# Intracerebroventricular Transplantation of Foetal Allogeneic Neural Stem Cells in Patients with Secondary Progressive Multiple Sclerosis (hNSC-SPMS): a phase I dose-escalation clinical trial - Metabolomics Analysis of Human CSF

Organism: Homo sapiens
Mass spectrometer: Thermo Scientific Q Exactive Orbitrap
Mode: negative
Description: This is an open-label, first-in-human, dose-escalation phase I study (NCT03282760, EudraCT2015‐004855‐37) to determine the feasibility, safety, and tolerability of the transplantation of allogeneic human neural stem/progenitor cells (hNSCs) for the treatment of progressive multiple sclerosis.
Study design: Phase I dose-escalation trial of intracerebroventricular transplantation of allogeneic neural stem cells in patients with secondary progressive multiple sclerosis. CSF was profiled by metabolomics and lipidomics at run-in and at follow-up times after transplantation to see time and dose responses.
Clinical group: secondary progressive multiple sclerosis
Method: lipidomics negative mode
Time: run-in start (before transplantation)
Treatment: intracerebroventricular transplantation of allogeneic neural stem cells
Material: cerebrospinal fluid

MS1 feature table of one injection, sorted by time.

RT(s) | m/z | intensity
127 | 245.151 | 1.4e4
128 | 323.190 | 3.5e4
128 | 526.253 | 1.5e4
128 | 329.022 | 1.3e4
128 | 327.094 | 3.5e4
128 | 375.097 | 1.5e4
128 | 344.999 | 1.4e4
128 | 374.993 | 1.4e4
129 | 293.180 | 1.0e5
129 | 600.110 | 3.0e4
129 | 267.172 | 2.3e4
129 | 601.111 | 1.9e4
129 | 378.984 | 1.4e4
129 | 271.941 | 1.0e4
130 | 580.363 | 7.6e4
130 | 573.091 | 2.4e4
130 | 224.129 | 2.4e4
130 | 306.182 | 1.3e4
130 | 525.041 | 3.4e4
130 | 637.035 | 2.6e4
130 | 367.216 | 1.9e4
130 | 200.129 | 1.3e4
130 | 208.097 | 1.2e4
131 | 439.069 | 8.8e4
131 | 313.043 | 6.4e4
131 | 635.037 | 4.1e4
131 | 662.057 | 3.4e4
131 | 250.145 | 1.6e4
131 | 156.066 | 1.5e4
131 | 333.138 | 2.7e4
131 | 305.216 | 2.7e4
131 | 213.124 | 1.3e4
132 | 326.188 | 9.3e4
132 | 407.086 | 6.1e4
132 | 388.061 | 5.5e4
133 | 197.129 | 4.9e4
133 | 232.109 | 2.9e4
133 | 150.055 | 2.0e4
133 | 173.071 | 2.0e4
133 | 136.972 | 1.6e4
133 | 355.999 | 1.3e5
133 | 321.063 | 1.2e5
133 | 225.377 | 1.1e5
133 | 152.005 | 1.1e5
133 | 335.570 | 1.1e5
133 | 238.678 | 1.1e5
133 | 355.001 | 1.0e5
133 | 223.677 | 1.0e5
133 | 206.996 | 1.0e5
133 | 221.049 | 9.8e4
133 | 261.042 | 9.3e4
133 | 152.967 | 7.9e4
133 | 224.671 | 7.6e4
133 | 356.997 | 6.8e4
133 | 685.116 | 6.4e4
133 | 169.034 | 5.8e4
133 | 447.081 | 5.3e4
133 | 192.981 | 5.2e4
133 | 500.073 | 4.9e4
133 | 437.025 | 4.8e4
133 | 168.102 | 4.8e4
133 | 283.995 | 4.3e4
133 | 501.070 | 4.2e4
133 | 198.113 | 4.2e4
133 | 243.036 | 4.2e4
133 | 222.318 | 4.1e4
133 | 455.049 | 4.0e4
133 | 594.123 | 4.0e4
133 | 254.221 | 3.8e4
133 | 226.144 | 3.7e4
133 | 215.009 | 3.2e4
133 | 185.092 | 2.6e4
133 | 148.051 | 1.8e4
135 | 148.818 | 1.2e5
135 | 388.277 | 1.2e5
135 | 507.121 | 9.9e4
135 | 224.674 | 7.0e4
135 | 389.883 | 6.5e4
135 | 299.259 | 6.3e4
135 | 526.091 | 5.8e4
135 | 149.199 | 5.5e4
135 | 527.020 | 4.5e4
135 | 227.140 | 4.0e4
135 | 152.071 | 3.8e4
135 | 208.108 | 3.4e4
135 | 279.172 | 3.1e4
135 | 595.101 | 9.3e4
135 | 433.030 | 6.9e4
135 | 317.072 | 5.8e4
135 | 284.974 | 4.4e4
135 | 451.025 | 3.9e4
135 | 157.086 | 3.9e4
135 | 746.137 | 3.8e4
135 | 185.118 | 3.7e4
135 | 170.081 | 3.6e4
135 | 265.148 | 3.1e4
135 | 225.185 | 3.1e4
135 | 158.081 | 2.4e4
135 | 166.993 | 2.1e4
136 | 283.134 | 1.1e5
136 | 213.185 | 9.7e4
136 | 185.154 | 8.3e4
136 | 377.039 | 6.0e4
136 | 420.051 | 3.4e4
136 | 301.144 | 2.9e4
136 | 214.144 | 2.7e4
137 | 137.071 | 8.5e4
137 | 242.221 | 4.2e4
137 | 286.166 | 4.2e4
137 | 390.312 | 3.6e4
137 | 301.217 | 3.1e4
137 | 164.071 | 2.1e4
137 | 388.271 | 8.2e4
137 | 224.377 | 5.0e4
137 | 428.338 | 2.4e4
137 | 225.160 | 2.0e4
137 | 150.055 | 1.7e4
138 | 297.244 | 1.1e5
138 | 493.070 | 6.0e4
138 | 284.162 | 3.4e4
138 | 165.102 | 3.0e4
138 | 210.124 | 2.5e4
138 | 341.269 | 2.3e4
138 | 150.066 | 9.3e4
138 | 509.083 | 8.9e4
138 | 166.098 | 3.2e4
138 | 255.196 | 2.8e4
138 | 162.066 | 2.7e4
138 | 141.066 | 2.6e4
138 | 144.102 | 2.1e4
138 | 220.109 | 2.1e4
138 | 281.015 | 1.9e4
138 | 391.020 | 6.9e4
138 | 222.937 | 4.5e4
138 | 152.012 | 2.7e4
139 | 179.019 | 5.9e4
139 | 211.046 | 5.5e4
139 | 425.070 | 5.2e4
139 | 203.029 | 4.4e4
139 | 424.074 | 3.9e4
139 | 135.047 | 3.9e4
139 | 211.145 | 3.6e4
139 | 238.969 | 2.5e4
139 | 242.140 | 2.4e4
139 | 453.090 | 2.4e4
139 | 126.904 | 1.8e4
139 | 280.982 | 7.9e4
139 | 169.034 | 7.1e4
139 | 207.087 | 6.0e4
139 | 504.036 | 5.0e4
139 | 195.014 | 4.1e4
139 | 234.125 | 3.2e4
139 | 270.146 | 1.8e4
140 | 305.198 | 6.6e4
140 | 153.002 | 5.8e4
140 | 147.029 | 5.5e4
140 | 213.025 | 2.8e4
140 | 136.972 | 2.7e4
140 | 154.097 | 2.0e4
140 | 164.821 | 9.2e4
140 | 454.069 | 8.7e4
140 | 225.061 | 8.7e4
140 | 193.035 | 7.9e4
140 | 133.985 | 6.1e4
140 | 602.347 | 5.3e4
140 | 281.980 | 4.6e4
140 | 171.102 | 3.8e4
140 | 153.066 | 3.7e4
140 | 201.061 | 3.2e4
140 | 248.031 | 2.3e4
141 | 359.048 | 1.2e5
141 | 507.139 | 6.9e4
141 | 508.031 | 5.9e4
141 | 582.378 | 5.1e4
141 | 565.018 | 4.8e4
141 | 373.184 | 4.2e4
141 | 203.029 | 3.8e4
141 | 250.156 | 3.5e4
141 | 277.184 | 3.4e4
141 | 267.171 | 3.3e4
141 | 437.025 | 1.2e5
141 | 429.046 | 1.2e5
141 | 244.997 | 7.8e4
141 | 505.018 | 7.3e4
141 | 283.995 | 7.3e4
141 | 287.045 | 6.0e4
141 | 434.320 | 4.9e4
141 | 453.092 | 4.9e4
141 | 479.109 | 4.6e4
141 | 465.093 | 4.0e4
141 | 431.088 | 3.6e4
141 | 267.233 | 3.0e4
142 | 579.071 | 1.2e5
142 | 457.064 | 1.2e5
142 | 208.976 | 9.6e4
142 | 578.346 | 8.9e4
142 | 472.066 | 8.3e4
142 | 576.071 | 8.1e4
142 | 506.015 | 8.0e4
142 | 274.972 | 7.7e4
142 | 583.048 | 7.3e4
142 | 305.964 | 7.3e4
142 | 821.117 | 6.6e4
142 | 491.090 | 6.4e4
142 | 822.116 | 6.0e4
142 | 604.088 | 5.5e4
142 | 154.946 | 5.4e4
142 | 306.961 | 5.2e4
142 | 517.030 | 5.1e4
142 | 463.328 | 4.7e4
142 | 507.014 | 4.6e4
142 | 345.032 | 4.5e4
142 | 151.987 | 3.8e4
142 | 492.979 | 3.1e4
142 | 389.309 | 9.3e4
142 | 397.245 | 6.2e4
142 | 212.129 | 5.5e4
142 | 493.124 | 5.3e4
142 | 583.028 | 4.2e4
142 | 323.220 | 4.1e4
144 | 371.120 | 6.1e4
144 | 655.422 | 6.3e4
145 | 224.675 | 1.1e5
145 | 585.510 | 9.0e4
145 | 375.275 | 7.7e4
145 | 685.116 | 5.1e4
145 | 155.081 | 3.4e4
146 | 473.283 | 1.2e5
146 | 430.017 | 1.0e5
146 | 301.041 | 9.0e4
146 | 358.993 | 8.3e4
146 | 159.945 | 7.4e4
146 | 179.904 | 6.5e4
146 | 356.997 | 5.5e4
146 | 197.093 | 5.0e4
146 | 436.206 | 5.0e4
146 | 182.082 | 4.9e4
146 | 525.041 | 4.1e4
146 | 198.113 | 4.1e4
146 | 132.044 | 2.5e4
147 | 173.024 | 6.1e4
147 | 645.065 | 5.4e4
147 | 203.029 | 5.1e4
147 | 519.103 | 4.3e4
148 | 683.093 | 1.2e5
148 | 418.959 | 9.7e4
148 | 759.043 | 7.5e4
148 | 760.044 | 6.7e4
148 | 163.087 | 1.0e5
148 | 269.151 | 9.8e4
148 | 209.129 | 9.3e4
148 | 211.109 | 7.2e4
148 | 167.082 | 6.3e4
148 | 527.020 | 6.2e4
148 | 430.686 | 5.9e4
148 | 171.113 | 4.6e4
148 | 180.102 | 3.7e4
148 | 189.102 | 2.8e4
149 | 154.086 | 1.0e5
149 | 223.145 | 9.9e4
149 | 466.056 | 4.9e4
149 | 195.114 | 5.4e4
149 | 259.119 | 5.3e4
149 | 600.109 | 4.7e4
149 | 158.938 | 2.5e4
149 | 321.062 | 9.9e4
149 | 391.020 | 6.6e4
149 | 501.070 | 4.6e4
150 | 477.249 | 6.1e4
150 | 526.091 | 3.6e4
150 | 164.070 | 2.5e4
150 | 463.096 | 8.8e4
150 | 164.082 | 8.3e4
150 | 148.076 | 7.6e4
150 | 228.160 | 7.3e4
150 | 202.029 | 7.2e4
150 | 188.082 | 3.6e4
151 | 261.042 | 1.2e5
151 | 407.086 | 9.4e4
151 | 434.011 | 6.0e4
151 | 371.121 | 3.7e4
151 | 748.147 | 1.2e5
151 | 580.361 | 1.1e5
151 | 188.129 | 4.0e4
152 | 157.097 | 8.5e4
154 | 529.103 | 1.2e5
154 | 281.016 | 1.1e5
154 | 157.086 | 4.8e4
155 | 355.001 | 1.0e5
155 | 243.036 | 1.0e5
155 | 511.117 | 9.6e4
155 | 302.006 | 9.5e4
155 | 318.037 | 8.4e4
155 | 202.987 | 5.8e4
156 | 447.119 | 1.2e5
156 | 140.071 | 1.0e5
156 | 271.013 | 1.0e5
156 | 506.051 | 9.2e4
156 | 165.066 | 6.9e4
156 | 186.113 | 3.0e4
157 | 849.221 | 1.2e5
157 | 150.988 | 1.1e5
157 | 303.003 | 5.7e4
157 | 287.994 | 5.3e4
157 | 228.205 | 5.1e4
158 | 389.310 | 1.2e5
158 | 850.222 | 1.2e5
158 | 909.187 | 9.0e4
158 | 508.031 | 7.9e4
158 | 171.102 | 3.4e4
159 | 228.160 | 9.9e4
159 | 170.118 | 9.7e4
159 | 222.124 | 5.8e4
159 | 169.097 | 5.6e4
159 | 208.976 | 5.3e4
159 | 139.086 | 3.8e4
159 | 493.069 | 1.1e5
159 | 195.114 | 5.1e4
159 | 163.087 | 4.9e4
160 | 822.166 | 1.0e5
160 | 526.110 | 6.5e4
160 | 661.027 | 5.3e4
160 | 343.037 | 6.1e4
161 | 579.069 | 9.9e4
161 | 511.007 | 8.8e4
161 | 207.113 | 4.8e4
161 | 656.125 | 7.5e4
161 | 1002.217 | 7.4e4
162 | 359.012 | 1.1e5
162 | 659.027 | 1.1e5
162 | 803.106 | 8.4e4
162 | 305.197 | 4.9e4
163 | 274.972 | 1.2e5
163 | 463.328 | 7.8e4
163 | 164.082 | 7.5e4
164 | 429.020 | 1.1e5
164 | 198.113 | 5.0e4
166 | 397.244 | 1.2e5
166 | 243.060 | 1.1e5
166 | 430.017 | 1.1e5
166 | 312.500 | 1.0e5
166 | 371.121 | 8.6e4
166 | 143.045 | 8.5e4
166 | 191.983 | 8.4e4
166 | 388.062 | 6.8e4
167 | 223.122 | 1.2e5
167 | 603.058 | 1.1e5
167 | 759.043 | 1.1e5
167 | 305.964 | 7.5e4
167 | 187.009 | 6.2e4
168 | 362.267 | 8.2e4
168 | 1117.210 | 7.5e4
169 | 375.275 | 1.2e5
169 | 613.541 | 1.1e5
169 | 313.656 | 9.2e4
169 | 311.296 | 8.6e4
169 | 461.389 | 8.3e4
169 | 451.024 | 7.6e4
169 | 149.198 | 5.9e4
169 | 126.904 | 3.2e4
170 | 538.131 | 7.0e4
170 | 159.975 | 6.8e4
170 | 985.206 | 1.2e5
170 | 507.048 | 1.0e5
170 | 461.842 | 8.7e4
171 | 579.180 | 1.2e5
171 | 146.965 | 1.0e5
171 | 526.109 | 8.4e4
172 | 157.097 | 6.0e4
173 | 415.307 | 1.0e5
173 | 355.033 | 8.6e4
174 | 226.987 | 1.1e5
174 | 1071.276 | 1.1e5
174 | 208.976 | 1.0e5
174 | 756.133 | 9.0e4
175 | 415.093 | 1.1e5
175 | 179.904 | 1.1e5
175 | 407.265 | 9.1e4
175 | 655.067 | 1.0e5
175 | 578.055 | 1.0e5
176 | 313.657 | 1.1e5
176 | 297.582 | 9.3e4
176 | 1000.257 | 8.8e4
176 | 264.983 | 7.5e4
176 | 149.198 | 7.0e4
176 | 193.035 | 4.7e4
177 | 1116.212 | 1.2e5
177 | 805.158 | 9.8e4
177 | 747.388 | 9.6e4
178 | 656.068 | 6.9e4
178 | 661.025 | 5.8e4
178 | 823.116 | 1.2e5
178 | 477.129 | 1.2e5
178 | 659.026 | 1.1e5
178 | 441.253 | 5.0e4
178 | 340.983 | 3.4e4
179 | 269.151 | 7.0e4
179 | 857.094 | 5.9e4
179 | 209.129 | 5.9e4
179 | 197.129 | 3.6e4
